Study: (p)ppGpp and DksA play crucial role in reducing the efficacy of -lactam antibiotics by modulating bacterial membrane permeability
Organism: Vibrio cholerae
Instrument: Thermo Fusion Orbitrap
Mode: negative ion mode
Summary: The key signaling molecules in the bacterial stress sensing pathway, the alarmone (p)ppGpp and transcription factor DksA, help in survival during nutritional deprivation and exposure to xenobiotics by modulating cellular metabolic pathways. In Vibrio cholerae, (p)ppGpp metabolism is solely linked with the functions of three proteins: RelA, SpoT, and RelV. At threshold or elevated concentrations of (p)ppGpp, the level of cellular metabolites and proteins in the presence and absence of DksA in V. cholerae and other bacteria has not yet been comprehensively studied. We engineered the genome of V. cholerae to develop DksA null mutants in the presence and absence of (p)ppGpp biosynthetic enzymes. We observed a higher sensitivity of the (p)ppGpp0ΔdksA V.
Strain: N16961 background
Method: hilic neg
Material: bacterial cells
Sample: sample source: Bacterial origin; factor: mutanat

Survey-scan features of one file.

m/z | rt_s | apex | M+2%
444.941 | 1003 | 4.2e3 | -
514.818 | 1005 | 4.5e3 | -
101.024 | 1006 | 4.8e4 | -
75.009 | 1006 | 4.5e4 | -
100.004 | 1006 | 8.0e3 | -
408.771 | 1006 | 5.1e3 | -
110.025 | 1008 | 8.1e3 | -
127.076 | 1008 | 5.6e3 | -
494.958 | 1008 | 5.1e3 | -
240.798 | 1008 | 4.8e3 | -
372.831 | 1008 | 4.2e3 | -
294.179 | 1010 | 1.8e4 | -
434.865 | 1010 | 5.6e3 | -
295.172 | 1012 | 2.9e4 | -
127.001 | 1014 | 3.7e4 | -
98.967 | 1015 | 5.1e4 | -
176.981 | 1015 | 6.3e3 | -
317.220 | 1017 | 2.9e4 | -
85.004 | 1017 | 8.2e3 | -
324.982 | 1017 | 4.6e3 | -
556.887 | 1017 | 4.4e3 | -
185.118 | 1018 | 1.5e4 | -
410.910 | 1018 | 4.5e3 | -
396.980 | 1018 | 4.2e3 | -
320.194 | 1020 | 4.3e3 | -
127.001 | 1022 | 3.6e4 | -
211.134 | 1022 | 5.3e3 | -
144.075 | 1022 | 4.2e3 | -
98.967 | 1024 | 4.8e4 | -
257.198 | 1024 | 2.2e4 | -
202.987 | 1024 | 1.2e4 | -
131.035 | 1024 | 7.3e3 | -
136.941 | 1024 | 5.3e3 | -
280.888 | 1027 | 6.3e3 | -
458.800 | 1027 | 5.1e3 | -
264.914 | 1027 | 4.4e3 | -
75.009 | 1029 | 4.4e4 | -
129.056 | 1029 | 4.2e4 | -
115.040 | 1029 | 3.9e4 | -
102.957 | 1029 | 5.4e3 | -
96.960 | 1031 | 5.9e3 | -
220.996 | 1031 | 4.7e3 | -
98.967 | 1032 | 5.0e4 | -
132.982 | 1032 | 1.0e4 | -
187.010 | 1032 | 7.3e3 | -
279.160 | 1032 | 5.5e3 | -
416.841 | 1032 | 4.2e3 | -
150.948 | 1034 | 5.4e3 | -
191.108 | 1034 | 4.7e3 | -
129.056 | 1036 | 3.9e4 | -
213.186 | 1038 | 5.0e3 | -
346.928 | 1038 | 4.3e3 | -
123.028 | 1039 | 7.1e3 | -
375.248 | 1041 | 5.4e3 | -
384.784 | 1041 | 5.0e3 | -
630.820 | 1043 | 4.5e3 | -
426.878 | 1043 | 4.5e3 | -
232.837 | 1043 | 4.5e3 | -
107.025 | 1043 | 4.4e3 | -
98.025 | 1045 | 3.3e4 | -
388.913 | 1045 | 5.5e3 | -
410.910 | 1045 | 4.6e3 | -
288.888 | 1046 | 9.8e3 | -
94.030 | 1046 | 4.6e3 | -
534.848 | 1046 | 4.5e3 | -
157.087 | 1048 | 3.3e4 | -
176.936 | 1048 | 5.7e3 | -
136.923 | 1048 | 4.2e3 | -
164.021 | 1050 | 5.4e3 | -
590.814 | 1050 | 4.4e3 | -
111.045 | 1050 | 4.2e3 | -
272.970 | 1052 | 4.4e3 | -
120.928 | 1052 | 4.4e3 | -
622.750 | 1052 | 4.3e3 | -
510.935 | 1053 | 4.3e3 | -
137.024 | 1055 | 7.9e3 | -
75.009 | 1057 | 4.7e4 | -
221.150 | 1057 | 5.1e3 | -
624.747 | 1057 | 4.3e3 | -
72.993 | 1059 | 1.2e4 | -
670.838 | 1060 | 5.2e3 | -
98.967 | 1064 | 5.0e4 | -
127.001 | 1064 | 3.5e4 | -
264.843 | 1064 | 1.1e4 | -
187.098 | 1064 | 7.7e3 | -
566.770 | 1064 | 4.2e3 | -
392.880 | 1069 | 2.7e4 | -
143.978 | 1069 | 5.8e3 | -
492.856 | 1069 | 4.7e3 | -
530.850 | 1069 | 4.5e3 | -
240.798 | 1069 | 4.4e3 | -
91.003 | 1071 | 1.2e4 | -
85.029 | 1071 | 4.9e3 | -
114.056 | 1071 | 4.8e3 | -
582.735 | 1071 | 4.3e3 | -
75.009 | 1073 | 5.0e4 | -
129.056 | 1073 | 3.7e4 | -
103.003 | 1073 | 6.1e3 | -
132.030 | 1073 | 5.5e3 | -
115.040 | 1074 | 3.7e4 | -
157.994 | 1076 | 5.0e4 | -
98.967 | 1076 | 4.8e4 | -
410.826 | 1078 | 4.4e3 | -
214.950 | 1080 | 4.8e3 | -
225.186 | 1081 | 5.1e3 | -
254.891 | 1083 | 5.1e3 | -
143.071 | 1085 | 3.7e4 | -
192.959 | 1085 | 1.6e4 | -
159.103 | 1085 | 9.0e3 | -
272.838 | 1085 | 4.6e3 | -
121.039 | 1088 | 7.0e3 | -
518.874 | 1088 | 4.4e3 | -
98.967 | 1092 | 4.8e4 | -
221.067 | 1092 | 6.0e3 | -
134.047 | 1093 | 3.9e4 | -
378.865 | 1095 | 4.8e3 | -
375.249 | 1095 | 4.7e3 | -
108.902 | 1097 | 5.1e4 | -
310.935 | 1097 | 2.4e4 | -
84.009 | 1097 | 1.1e4 | -
87.009 | 1099 | 1.5e4 | -
199.098 | 1099 | 4.5e3 | -
101.024 | 1100 | 4.3e4 | -
220.147 | 1100 | 2.6e4 | -
102.957 | 1100 | 4.5e3 | -
129.056 | 1102 | 3.8e4 | -
230.923 | 1102 | 7.5e3 | -
228.008 | 1102 | 5.5e3 | -
558.892 | 1102 | 4.7e3 | -
131.071 | 1104 | 1.2e4 | -
404.747 | 1104 | 4.7e3 | -
306.853 | 1104 | 4.5e3 | -
506.748 | 1104 | 4.4e3 | -
624.747 | 1104 | 4.3e3 | -
218.006 | 1106 | 1.1e4 | -
117.056 | 1106 | 1.0e4 | -
406.950 | 1106 | 4.6e3 | -
296.919 | 1107 | 4.8e3 | -
135.895 | 1109 | 4.2e3 | -
134.047 | 1111 | 3.8e4 | -
236.971 | 1111 | 4.2e3 | -
127.001 | 1113 | 3.7e4 | -
163.040 | 1113 | 6.0e3 | -
194.956 | 1115 | 6.5e3 | -
304.856 | 1115 | 5.4e3 | -
96.960 | 1115 | 4.8e3 | -
240.798 | 1116 | 4.3e3 | -
330.880 | 1116 | 4.3e3 | -
202.029 | 1118 | 5.8e3 | -
420.721 | 1118 | 5.2e3 | -
604.783 | 1118 | 4.3e3 | -
352.945 | 1122 | 9.8e3 | -
116.972 | 1123 | 5.4e4 | -
98.967 | 1123 | 5.2e4 | -
115.040 | 1123 | 3.9e4 | -
127.001 | 1123 | 3.9e4 | -
143.071 | 1123 | 3.1e4 | -
213.150 | 1123 | 6.5e3 | -
177.092 | 1123 | 4.7e3 | -
148.973 | 1123 | 4.2e3 | -
174.992 | 1125 | 3.6e4 | -
116.035 | 1125 | 1.5e4 | -
103.040 | 1125 | 8.1e3 | -
132.020 | 1125 | 5.4e3 | -
662.767 | 1127 | 6.5e3 | -
664.765 | 1127 | 5.3e3 | -
75.009 | 1130 | 4.7e4 | -
172.958 | 1130 | 2.8e4 | -
386.865 | 1130 | 9.2e3 | -
534.848 | 1130 | 4.8e3 | -
173.957 | 1130 | 4.5e3 | -
165.067 | 1130 | 4.3e3 | -
136.040 | 1132 | 8.1e3 | -
330.898 | 1132 | 5.6e3 | -
115.051 | 1132 | 4.8e3 | -
157.994 | 1134 | 5.1e4 | -
143.071 | 1134 | 3.5e4 | -
312.933 | 1134 | 7.1e3 | -
128.959 | 1134 | 5.8e3 | -
153.030 | 1134 | 5.4e3 | -
460.797 | 1134 | 5.1e3 | -
108.902 | 1136 | 5.4e4 | -
134.047 | 1136 | 3.8e4 | -
127.001 | 1136 | 3.5e4 | -
286.890 | 1136 | 2.0e4 | -
362.820 | 1136 | 8.4e3 | -
129.019 | 1136 | 5.3e3 | -
568.767 | 1137 | 6.1e3 | -
113.061 | 1137 | 5.7e3 | -
134.944 | 1139 | 3.8e4 | -
630.820 | 1139 | 4.4e3 | -
83.025 | 1141 | 2.8e4 | -
116.043 | 1141 | 4.4e3 | -
542.918 | 1141 | 4.3e3 | -
127.015 | 1143 | 7.5e3 | -
101.024 | 1146 | 4.9e4 | -
115.040 | 1146 | 3.9e4 | -
157.087 | 1146 | 3.3e4 | -
105.019 | 1146 | 2.9e4 | -
270.216 | 1146 | 4.7e3 | -
381.229 | 1146 | 4.4e3 | -
185.082 | 1148 | 7.5e3 | -
173.082 | 1148 | 4.3e3 | -
240.916 | 1150 | 8.6e3 | -
87.020 | 1150 | 6.4e3 | -
670.838 | 1150 | 5.7e3 | -
384.867 | 1151 | 1.5e4 | -
212.989 | 1151 | 9.2e3 | -
164.035 | 1151 | 4.2e3 | -
116.972 | 1153 | 5.2e4 | -
199.134 | 1153 | 1.0e4 | -
123.020 | 1153 | 5.1e3 | -
648.791 | 1153 | 4.3e3 | -
129.056 | 1155 | 3.2e4 | -
124.040 | 1155 | 1.3e4 | -
113.035 | 1155 | 8.6e3 | -
135.031 | 1155 | 5.2e3 | -
518.874 | 1155 | 4.7e3 | -
221.971 | 1155 | 4.3e3 | -
115.040 | 1157 | 3.5e4 | -
408.912 | 1157 | 1.3e4 | -
99.009 | 1157 | 9.1e3 | -
362.938 | 1157 | 8.9e3 | -
270.208 | 1157 | 5.8e3 | -
152.046 | 1157 | 4.6e3 | -
420.897 | 1157 | 4.2e3 | -
484.842 | 1159 | 5.3e3 | -
183.103 | 1159 | 4.9e3 | -
74.025 | 1160 | 1.0e4 | -
180.840 | 1160 | 7.1e3 | -
172.106 | 1160 | 4.8e3 | -
114.019 | 1162 | 1.5e4 | -
228.005 | 1162 | 1.3e4 | -
229.002 | 1162 | 8.3e3 | -
151.051 | 1162 | 5.5e3 | -
295.203 | 1162 | 4.9e3 | -
295.228 | 1162 | 4.3e3 | -
141.030 | 1162 | 4.2e3 | -
211.134 | 1162 | 4.2e3 | -
176.843 | 1164 | 1.3e4 | -
309.175 | 1164 | 1.1e4 | -
395.130 | 1164 | 6.1e3 | -
158.912 | 1166 | 3.3e4 | -
167.877 | 1166 | 2.5e4 | -
169.877 | 1166 | 2.2e4 | -
409.146 | 1166 | 1.9e4 | -
297.244 | 1166 | 1.7e4 | -
353.201 | 1166 | 8.9e3 | -
309.153 | 1166 | 5.0e3 | -
215.033 | 1166 | 4.8e3 | -
148.973 | 1166 | 4.6e3 | -
156.005 | 1166 | 4.3e3 | -
116.972 | 1167 | 4.6e4 | -
241.217 | 1167 | 3.1e4 | -
293.180 | 1167 | 3.0e4 | -
160.911 | 1167 | 2.8e4 | -
423.162 | 1167 | 1.6e4 | -
267.233 | 1167 | 1.4e4 | -
95.025 | 1167 | 1.2e4 | -
299.259 | 1169 | 9.8e3 | -
271.228 | 1169 | 9.6e3 | -
321.211 | 1169 | 7.5e3 | -
82.030 | 1169 | 4.7e3 | -
99.020 | 1169 | 4.4e3 | -
269.249 | 1171 | 4.4e4 | -
83.025 | 1171 | 4.3e4 | -
109.041 | 1171 | 2.6e4 | -
171.067 | 1171 | 9.2e3 | -
169.875 | 1171 | 7.7e3 | -
107.025 | 1171 | 7.7e3 | -
202.960 | 1171 | 6.9e3 | -
121.041 | 1171 | 6.5e3 | -
134.036 | 1171 | 6.5e3 | -
123.056 | 1171 | 6.4e3 | -
235.121 | 1171 | 6.1e3 | -
148.051 | 1171 | 5.5e3 | -
295.264 | 1171 | 5.1e3 | -
139.051 | 1171 | 4.5e3 | -
352.213 | 1173 | 2.9e4 | -
330.166 | 1173 | 8.8e3 | -
297.280 | 1173 | 7.7e3 | -
122.036 | 1173 | 7.3e3 | -
130.041 | 1173 | 7.0e3 | -
129.030 | 1173 | 4.7e3 | -
158.090 | 1173 | 4.2e3 | -
234.150 | 1174 | 3.6e4 | -
220.971 | 1174 | 3.4e4 | -
172.958 | 1174 | 3.1e4 | -
224.166 | 1174 | 2.5e4 | -
328.169 | 1174 | 2.1e4 | -
222.968 | 1174 | 1.5e4 | -
337.311 | 1174 | 1.4e4 | -
157.052 | 1174 | 1.1e4 | -
151.061 | 1174 | 9.4e3 | -
97.041 | 1174 | 9.4e3 | -
221.155 | 1174 | 8.0e3 | -
154.947 | 1174 | 7.2e3 | -
338.894 | 1174 | 6.8e3 | -
151.040 | 1174 | 5.9e3 | -
534.848 | 1174 | 5.6e3 | -
136.051 | 1174 | 5.6e3 | -
72.009 | 1174 | 5.1e3 | -
292.192 | 1174 | 4.9e3 | -
116.025 | 1174 | 4.5e3 | -
167.983 | 1176 | 1.5e4 | -
311.296 | 1176 | 1.2e4 | -
168.981 | 1176 | 1.2e4 | -
118.041 | 1176 | 1.1e4 | -
92.025 | 1176 | 1.1e4 | -
164.072 | 1176 | 9.6e3 | -
156.001 | 1176 | 9.0e3 | -
148.026 | 1176 | 7.9e3 | -
436.871 | 1176 | 7.1e3 | -
666.060 | 1176 | 5.8e3 | -
239.060 | 1176 | 5.7e3 | -
184.994 | 1176 | 5.5e3 | -
473.218 | 1176 | 4.9e3 | -
89.024 | 1178 | 4.0e4 | -
91.030 | 1178 | 2.1e4 | -
467.244 | 1178 | 1.5e4 | -
171.068 | 1178 | 9.4e3 | -
120.057 | 1178 | 7.6e3 | -
206.155 | 1178 | 7.5e3 | -
232.979 | 1178 | 6.8e3 | -
194.906 | 1178 | 6.6e3 | -
422.961 | 1178 | 5.0e3 | -
144.045 | 1178 | 4.9e3 | -
208.994 | 1178 | 4.8e3 | -
116.972 | 1180 | 5.3e4 | -
134.894 | 1180 | 5.2e4 | -
264.961 | 1180 | 1.4e4 | -
382.886 | 1180 | 1.1e4 | -
172.063 | 1180 | 1.1e4 | -
244.961 | 1180 | 8.5e3 | -
350.922 | 1180 | 5.7e3 | -
604.783 | 1180 | 4.7e3 | -
622.750 | 1180 | 4.6e3 | -
227.165 | 1180 | 4.4e3 | -
346.928 | 1182 | 1.2e4 | -
414.359 | 1182 | 1.2e4 | -
348.925 | 1182 | 9.8e3 | -
405.247 | 1182 | 8.0e3 | -
460.915 | 1182 | 7.5e3 | -
344.931 | 1182 | 7.0e3 | -
125.899 | 1182 | 6.6e3 | -
420.965 | 1182 | 6.2e3 | -
251.148 | 1182 | 5.8e3 | -
114.936 | 1182 | 5.7e3 | -
352.868 | 1182 | 5.2e3 | -
442.907 | 1182 | 4.9e3 | -
662.767 | 1182 | 4.6e3 | -
396.902 | 1182 | 4.4e3 | -
123.902 | 1183 | 2.3e4 | -
380.889 | 1183 | 1.2e4 | -
125.900 | 1183 | 1.1e4 | -
416.848 | 1183 | 7.0e3 | -
136.991 | 1183 | 6.9e3 | -
108.020 | 1183 | 6.7e3 | -
646.793 | 1183 | 6.0e3 | -
404.952 | 1183 | 5.7e3 | -
384.883 | 1183 | 5.6e3 | -
378.892 | 1183 | 4.9e3 | -
394.905 | 1183 | 4.7e3 | -
466.813 | 1185 | 1.4e4 | -
196.994 | 1185 | 1.4e4 | -
458.800 | 1185 | 7.9e3 | -
409.311 | 1185 | 7.0e3 | -
326.111 | 1185 | 5.1e3 | -
178.062 | 1185 | 5.1e3 | -
173.082 | 1185 | 4.2e3 | -
106.041 | 1187 | 2.6e4 | -
459.327 | 1187 | 1.8e4 | -
132.057 | 1187 | 7.6e3 | -
448.847 | 1187 | 7.2e3 | -
470.790 | 1187 | 4.7e3 | -
530.850 | 1187 | 4.5e3 | -
274.854 | 1187 | 4.5e3 | -
167.987 | 1187 | 4.5e3 | -
568.767 | 1187 | 4.3e3 | -
350.870 | 1189 | 1.5e4 | -
402.272 | 1189 | 9.3e3 | -
254.891 | 1189 | 7.9e3 | -
519.348 | 1189 | 7.3e3 | -
492.837 | 1189 | 6.5e3 | -
624.746 | 1189 | 5.0e3 | -
164.021 | 1190 | 1.0e4 | -
298.881 | 1190 | 5.6e3 | -
380.225 | 1192 | 3.3e4 | -
379.231 | 1192 | 1.8e4 | -
225.186 | 1192 | 5.1e3 | -
280.938 | 1192 | 4.5e3 | -
394.859 | 1194 | 1.2e4 | -
270.859 | 1196 | 4.1e4 | -
342.251 | 1196 | 8.2e3 | -
530.793 | 1196 | 5.5e3 | -
378.886 | 1196 | 5.2e3 | -
452.818 | 1196 | 4.6e3 | -
256.882 | 1197 | 9.5e3 | -
119.017 | 1199 | 3.1e4 | -
432.815 | 1199 | 9.6e3 | -
